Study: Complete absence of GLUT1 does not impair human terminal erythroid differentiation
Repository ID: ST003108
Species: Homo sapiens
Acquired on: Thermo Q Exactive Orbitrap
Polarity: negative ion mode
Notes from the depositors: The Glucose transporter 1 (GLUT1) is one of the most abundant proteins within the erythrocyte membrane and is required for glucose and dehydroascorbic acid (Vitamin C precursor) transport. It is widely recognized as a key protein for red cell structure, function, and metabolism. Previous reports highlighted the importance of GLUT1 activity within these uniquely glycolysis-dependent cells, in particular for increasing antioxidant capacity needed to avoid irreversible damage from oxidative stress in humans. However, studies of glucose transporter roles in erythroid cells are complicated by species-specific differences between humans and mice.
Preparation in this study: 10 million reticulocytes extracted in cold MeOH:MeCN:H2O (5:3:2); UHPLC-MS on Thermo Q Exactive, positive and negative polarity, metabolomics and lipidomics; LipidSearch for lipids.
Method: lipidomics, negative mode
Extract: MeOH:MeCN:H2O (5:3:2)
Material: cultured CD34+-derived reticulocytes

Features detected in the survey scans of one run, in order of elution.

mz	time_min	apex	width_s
225.9944	4.76	3.4e4	2
345.0159	4.76	3.3e4	6
288.8977	4.76	2.8e4	2
261.8785	4.76	2.7e4	2
154.9464	4.76	2.7e4	3
325.0171	4.76	2.5e4	2
307.9979	4.76	2.5e4	2
144.0268	4.76	2.3e4	3
174.9536	4.76	1.9e4	5
196.9939	4.76	1.9e4	2
472.0042	4.76	1.8e4	3
427.0188	4.76	1.4e4	7
832.5122	4.76	1.4e4	8
200.9447	4.76	8.8e4	2
282.9485	4.76	6.0e4	3
236.9160	4.76	3.5e4	2
818.5928	4.76	2.9e4	5
181.0089	4.76	2.6e4	6
156.9420	4.76	2.5e4	2
263.0129	4.76	2.2e4	2
285.9230	4.76	2.2e4	5
161.0994	4.76	1.7e4	3
738.5092	4.76	1.7e4	5
841.5801	4.76	1.2e4	3
201.8923	4.77	4.2e4	3
176.9486	4.77	3.5e4	3
183.0041	4.77	3.5e4	9
174.9333	4.77	2.5e4	6
142.9431	4.77	1.7e4	6
275.1140	4.77	1.2e4	7
199.8966	4.78	6.1e4	3
354.8522	4.78	2.1e4	3
272.8835	4.78	1.5e4	4
185.0450	4.78	1.2e4	6
818.1589	4.78	1.1e4	13
196.9010	4.79	1.4e5	4
277.8745	4.79	6.5e4	4
274.8794	4.79	5.9e4	4
226.9943	4.79	5.5e4	9
482.2546	4.79	5.1e4	4
